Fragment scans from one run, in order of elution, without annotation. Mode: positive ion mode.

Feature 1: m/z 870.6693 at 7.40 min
<pre>
812.6148[100]
870.6588[33]
184.0728[11]
</pre>

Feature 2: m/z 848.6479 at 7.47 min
<pre>
848.6503[100]
790.6219[45]
184.0727[14]
789.6187[5]
415.2696[3]
185.0773[2]
</pre>

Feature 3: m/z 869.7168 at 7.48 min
<pre>
811.6662[100]
184.0724[16]
869.7191[15]
786.6041[4]
</pre>

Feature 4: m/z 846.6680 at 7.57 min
<pre>
788.6138[100]
184.0729[13]
</pre>

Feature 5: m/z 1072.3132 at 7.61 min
<pre>
1072.2999[100]
355.0693[14]
371.0990[14]
445.1183[10]
429.0874[10]
1037.2614[9]
281.0486[4]
503.1033[4]
341.0158[4]
519.1352[2]
266.9975[2]
221.0822[1]
815.2026[1]
577.1293[1]
223.0610[1]
297.0777[1]
1021.2054[1]
799.1650[1]
593.1602[1]
</pre>

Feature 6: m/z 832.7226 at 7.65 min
<pre>
184.0734[100]
774.6528[63]
773.5120[20]
649.5167[17]
185.0750[14]
788.6174[7]
773.6523[6]
</pre>

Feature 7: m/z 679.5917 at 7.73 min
<pre>
679.5891[100]
59.0638[15]
562.5644[3]
562.5330[3]
581.5340[2]
60.0817[1]
580.5569[1]
289.2314[1]
60.0684[1]
60.0616[1]
321.2031[1]
</pre>

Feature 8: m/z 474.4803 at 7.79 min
<pre>
107.0702[100]
457.4650[64]
275.2606[49]
289.2715[32]
89.0608[23]
59.0627[11]
88.1105[10]
</pre>

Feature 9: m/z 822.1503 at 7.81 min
<pre>
762.5734[100]
763.5807[97]
638.5804[71]
184.0729[61]
639.5848[47]
822.1517[25]
799.6818[7]
807.6529[5]
</pre>

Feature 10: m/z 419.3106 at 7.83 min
<pre>
419.3113[100]
149.0207[17]
410.3016[14]
162.9469[9]
262.2565[9]
293.1693[8]
275.1631[7]
127.1558[5]
366.3238[5]
71.0890[3]
85.1038[2]
167.0352[1]
</pre>

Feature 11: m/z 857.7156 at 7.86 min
<pre>
799.6615[100]
857.7095[21]
184.0732[17]
</pre>

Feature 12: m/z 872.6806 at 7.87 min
<pre>
814.6826[100]
184.0727[20]
813.6824[6]
</pre>

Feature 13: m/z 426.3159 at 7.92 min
<pre>
426.3186[100]
417.3148[16]
162.9470[13]
264.2705[9]
136.9303[2]
307.2026[2]
409.4368[2]
222.0193[2]
118.9220[1]
262.2599[1]
104.1101[1]
409.2920[1]
404.3188[1]
</pre>

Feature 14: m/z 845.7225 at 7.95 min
<pre>
787.6672[100]
184.0731[18]
845.7180[16]
</pre>

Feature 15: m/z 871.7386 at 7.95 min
<pre>
813.6829[100]
871.7343[18]
184.0731[16]
</pre>

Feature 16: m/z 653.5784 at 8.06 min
<pre>
653.5760[100]
311.2896[15]
618.5401[13]
59.0647[9]
298.2844[7]
356.2785[6]
297.2821[6]
286.2792[5]
312.2964[4]
297.2753[4]
635.6179[4]
379.2776[2]
356.3021[1]
</pre>

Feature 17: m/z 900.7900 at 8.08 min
<pre>
813.6820[100]
184.0730[65]
865.6867[4]
</pre>

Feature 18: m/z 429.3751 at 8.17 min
<pre>
429.3712[100]
165.0898[24]
411.3587[5]
205.1204[4]
383.3277[3]
163.1083[3]
187.1110[2]
137.0990[2]
401.3458[2]
191.1077[2]
383.3484[2]
177.1234[1]
247.2060[1]
201.1157[1]
59.0634[1]
320.1968[1]
303.2194[1]
233.1483[1]
233.1893[1]
177.0896[1]
173.1369[1]
</pre>

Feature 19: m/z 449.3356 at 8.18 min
<pre>
449.3344[100]
59.0640[58]
419.3251[10]
419.8069[9]
420.3168[4]
428.8127[3]
432.3163[2]
391.2076[2]
</pre>

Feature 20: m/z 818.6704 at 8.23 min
<pre>
184.0732[100]
760.5801[84]
813.6820[74]
801.6773[74]
764.5916[19]
185.0771[13]
652.6010[9]
759.5283[9]
640.5959[8]
776.5908[6]
186.0766[6]
809.6422[5]
783.6555[4]
812.6248[3]
</pre>

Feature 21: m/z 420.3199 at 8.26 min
<pre>
420.3166[100]
411.3087[20]
162.9474[13]
385.3531[9]
264.2644[7]
312.9987[7]
403.1386[6]
403.2349[4]
343.0504[4]
405.3179[4]
118.9231[3]
402.2903[3]
402.3271[3]
367.3387[3]
157.0119[2]
149.0215[2]
136.9266[2]
240.9472[2]
222.0122[2]
388.3785[2]
362.3660[2]
222.0198[2]
337.1903[2]
86.1052[1]
57.0701[1]
403.3044[1]
355.0856[1]
320.2196[1]
</pre>

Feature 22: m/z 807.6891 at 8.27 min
<pre>
748.6180[100]
184.0726[52]
748.5611[33]
624.6241[27]
624.5601[24]
791.6182[15]
624.4879[12]
801.6870[12]
748.4954[11]
185.0751[10]
783.6579[10]
624.5195[10]
600.5983[9]
720.5922[5]
772.6633[4]
748.5300[4]
747.5075[4]
747.5770[4]
602.5229[4]
</pre>

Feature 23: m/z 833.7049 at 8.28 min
<pre>
833.6983[100]
184.0733[14]
798.6701[10]
774.5691[5]
774.5138[3]
650.5243[3]
650.5834[3]
775.6379[2]
386.2764[2]
385.2744[2]
448.3528[2]
449.3638[1]
774.5984[1]
692.6120[1]
746.6111[1]
760.6000[1]
517.4167[1]
650.6183[1]
760.5753[1]
816.5792[1]
815.6841[1]
519.4284[1]
185.0780[1]
824.6669[1]
775.6819[1]
598.4893[1]
520.4325[1]
801.6845[1]
</pre>

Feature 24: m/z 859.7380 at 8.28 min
<pre>
801.6826[100]
859.7272[29]
184.0732[17]
</pre>

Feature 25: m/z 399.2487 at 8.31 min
<pre>
399.2538[100]
299.1640[27]
381.3154[16]
199.0755[13]
338.9660[12]
256.9644[7]
320.2008[4]
59.0630[4]
88.1102[4]
339.2239[4]
319.1943[3]
135.1138[3]
173.0918[2]
302.1063[2]
296.2922[1]
111.0460[1]
101.0956[1]
256.9782[1]
143.0115[1]
55.0568[1]
</pre>

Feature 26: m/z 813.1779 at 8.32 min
<pre>
795.6885[100]
184.0727[80]
794.6863[57]
633.6351[39]
632.6293[38]
264.2690[29]
801.6842[16]
802.6871[13]
615.6240[10]
614.6218[9]
651.6492[8]
265.2720[7]
764.5815[4]
650.6463[3]
765.5987[3]
</pre>

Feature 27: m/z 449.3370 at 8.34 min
<pre>
449.3376[100]
59.0633[64]
420.3184[5]
350.3422[4]
419.8275[3]
428.8223[3]
</pre>

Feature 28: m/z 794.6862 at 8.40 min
<pre>
794.6821[100]
264.2682[12]
184.0724[12]
632.6393[5]
614.6244[5]
735.5724[4]
495.3945[3]
759.6539[3]
503.4078[2]
616.6395[2]
735.5356[2]
611.5385[2]
100.1165[2]
282.2802[1]
477.3918[1]
88.1141[1]
611.5016[1]
602.6270[1]
589.5259[1]
589.5670[1]
605.5421[1]
577.5098[1]
252.2647[1]
764.5734[1]
741.6249[1]
367.3333[1]
132.1404[1]
792.1303[1]
</pre>

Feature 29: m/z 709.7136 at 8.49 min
<pre>
709.7151[100]
604.6025[27]
88.1130[19]
622.6035[8]
236.2412[4]
622.6245[3]
59.0614[2]
236.2291[2]
</pre>

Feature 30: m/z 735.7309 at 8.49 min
<pre>
735.7395[100]
630.6299[36]
88.1131[33]
282.2842[22]
184.0733[20]
648.6345[17]
339.2937[14]
185.0726[9]
636.6187[8]
59.0645[7]
369.3732[5]
264.2794[4]
718.5643[2]
700.6531[2]
419.2961[2]
367.2468[2]
</pre>

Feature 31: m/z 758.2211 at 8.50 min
<pre>
758.2192[100]
281.0500[18]
503.1075[12]
429.0884[9]
341.0183[7]
415.0372[5]
355.0709[5]
184.0728[4]
221.0849[3]
147.0655[2]
207.0319[2]
326.9688[1]
295.1001[1]
266.9991[1]
369.1208[1]
741.1838[1]
474.9997[1]
</pre>

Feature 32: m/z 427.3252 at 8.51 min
<pre>
427.3268[100]
418.3224[27]
162.9465[14]
264.2680[10]
222.0184[8]
295.2092[4]
397.7894[3]
118.9200[2]
136.9309[1]
86.0935[1]
184.0721[1]
410.3010[1]
410.3983[1]
364.1773[1]
121.0969[1]
</pre>

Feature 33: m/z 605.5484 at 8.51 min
<pre>
605.5488[100]
236.2371[9]
237.2384[5]
587.5892[4]
254.2516[3]
279.1015[2]
369.3927[2]
335.1687[2]
95.0877[1]
97.1096[1]
255.2600[1]
265.2457[1]
111.1209[1]
220.2137[1]
88.1161[1]
</pre>

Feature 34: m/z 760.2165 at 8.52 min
<pre>
760.2181[100]
184.0743[11]
281.0506[6]
505.1053[6]
283.0522[4]
282.0521[4]
343.0115[3]
503.1061[3]
341.0118[3]
417.0305[2]
342.0186[2]
221.0870[2]
431.0919[2]
355.0717[2]
429.0905[1]
430.0908[1]
207.0357[1]
185.0759[1]
341.0285[1]
504.1278[1]
356.0721[1]
222.0851[1]
504.0896[1]
328.9741[1]
371.1011[1]
266.9992[1]
357.0750[1]
283.0318[1]
</pre>

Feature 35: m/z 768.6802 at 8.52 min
<pre>
768.6872[100]
184.0723[34]
88.1139[19]
627.5314[14]
310.3062[10]
369.3535[4]
669.6453[3]
579.5261[3]
467.3718[2]
282.2689[2]
563.5286[2]
310.3219[1]
</pre>

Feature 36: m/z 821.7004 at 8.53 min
<pre>
821.7037[100]
762.6326[19]
638.6419[9]
762.5800[3]
815.7033[3]
184.0721[2]
763.5872[2]
804.5523[1]
797.7047[1]
638.5740[1]
792.1315[1]
608.6395[1]
815.7397[1]
819.0106[1]
</pre>

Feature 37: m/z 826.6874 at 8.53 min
<pre>
815.6993[100]
184.0726[46]
778.6041[35]
808.7044[26]
654.6142[15]
646.6461[10]
628.6349[4]
264.2665[4]
767.6084[4]
816.6987[3]
</pre>

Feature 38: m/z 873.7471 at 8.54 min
<pre>
815.6996[100]
873.7465[23]
184.0737[16]
786.5969[5]
</pre>

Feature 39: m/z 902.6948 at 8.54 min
<pre>
902.6983[100]
815.7006[12]
184.0733[11]
605.4776[1]
629.4756[1]
899.8093[1]
</pre>

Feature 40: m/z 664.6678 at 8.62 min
<pre>
646.6401[100]
629.5404[23]
279.2878[15]
278.2834[12]
628.6272[11]
647.6703[10]
280.2880[6]
59.0629[6]
552.3323[4]
608.4009[4]
647.5530[3]
565.5677[3]
</pre>

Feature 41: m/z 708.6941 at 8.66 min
<pre>
708.6942[100]
411.3376[10]
59.0637[8]
673.5606[8]
691.4638[7]
549.4797[6]
387.3491[6]
627.6320[6]
413.3633[5]
435.3320[5]
88.1131[5]
386.3485[4]
593.5338[4]
385.3433[4]
433.3332[4]
575.5186[3]
691.5762[3]
691.4945[3]
548.4742[2]
386.3588[2]
412.3470[2]
673.5432[2]
673.6201[2]
673.6577[2]
73.0806[2]
369.3426[2]
690.6226[1]
215.1831[1]
</pre>

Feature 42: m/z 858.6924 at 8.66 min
<pre>
858.6976[100]
823.6780[23]
837.6769[10]
838.6760[9]
561.4511[8]
184.0717[8]
521.4537[7]
816.7075[6]
793.5488[6]
599.5026[5]
763.5124[5]
815.7073[4]
549.4814[3]
778.6101[3]
840.7172[3]
545.4588[2]
613.4750[2]
595.4726[2]
658.5992[2]
775.5468[2]
563.4702[2]
841.6151[2]
775.5276[2]
523.4637[2]
547.4671[2]
841.6973[2]
285.2202[2]
571.4691[2]
</pre>

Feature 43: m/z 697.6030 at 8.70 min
<pre>
370.3553[100]
369.3513[58]
697.5974[57]
680.5689[18]
293.2101[10]
311.2210[10]
312.2233[8]
294.2126[8]
59.0636[4]
161.1308[3]
</pre>

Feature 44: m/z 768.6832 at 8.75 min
<pre>
768.6799[100]
88.1135[15]
579.5327[5]
467.3716[4]
184.0734[3]
495.4110[2]
495.3825[1]
89.1178[1]
709.5042[1]
369.3441[1]
627.5336[1]
</pre>

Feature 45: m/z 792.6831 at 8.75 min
<pre>
792.6761[100]
88.1136[19]
607.5711[10]
184.0728[9]
519.4085[7]
609.5285[5]
308.3015[3]
775.6317[3]
774.5461[3]
609.6237[3]
607.5885[2]
495.4134[2]
114.0945[2]
112.0918[2]
154.1198[1]
733.5715[1]
</pre>

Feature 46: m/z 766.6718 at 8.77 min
<pre>
766.6709[100]
88.1130[17]
184.0723[2]
581.5367[2]
102.1278[2]
707.5317[1]
580.5309[1]
101.1075[1]
</pre>

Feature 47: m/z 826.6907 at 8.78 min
<pre>
184.0725[100]
815.7018[89]
778.6093[18]
654.6258[14]
814.6857[13]
809.6136[13]
767.5936[11]
813.6833[9]
808.6983[9]
816.7319[8]
643.6111[6]
824.6829[5]
778.5771[5]
685.6472[5]
642.6125[4]
635.6118[4]
550.4913[4]
</pre>

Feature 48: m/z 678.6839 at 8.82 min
<pre>
678.6868[100]
369.3503[51]
660.6539[34]
643.5468[22]
59.0630[12]
293.3031[11]
580.5302[10]
339.2920[8]
643.5742[7]
620.6375[6]
294.3060[4]
661.6372[4]
661.6953[4]
312.3135[3]
661.6790[3]
643.5223[3]
661.6559[2]
367.3350[2]
161.1380[2]
88.1122[2]
313.2858[2]
279.2968[2]
</pre>

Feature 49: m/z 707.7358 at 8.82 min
<pre>
707.7410[100]
608.6512[31]
88.1131[21]
630.5339[20]
524.4744[17]
672.5621[13]
672.5973[11]
602.6085[10]
647.7714[9]
59.0626[8]
367.3296[6]
620.6260[6]
608.6104[6]
578.5211[6]
369.3544[5]
672.6135[4]
608.6281[4]
434.3346[4]
690.7282[3]
658.6092[2]
644.6302[2]
369.3395[2]
</pre>

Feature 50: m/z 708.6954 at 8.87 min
<pre>
708.6920[100]
411.3462[24]
575.5021[20]
435.3455[17]
59.0636[17]
409.3306[13]
463.3761[9]
547.4717[6]
603.5342[5]
632.6318[5]
491.4071[5]
437.3587[4]
519.4391[4]
521.4549[2]
465.3915[2]
264.2682[1]
263.2372[1]
706.4266[1]
439.3824[1]
672.6305[1]
609.6376[1]
650.6390[1]
614.6243[1]
</pre>

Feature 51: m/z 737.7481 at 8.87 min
<pre>
737.7458[100]
88.1135[36]
632.6342[33]
650.6423[12]
264.2685[6]
614.6239[3]
</pre>

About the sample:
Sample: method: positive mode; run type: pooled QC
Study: Metabolomics Workbench ST000673 - GNPS - Lipidomics in (SIDS) Sudden Infant Death Syndrome
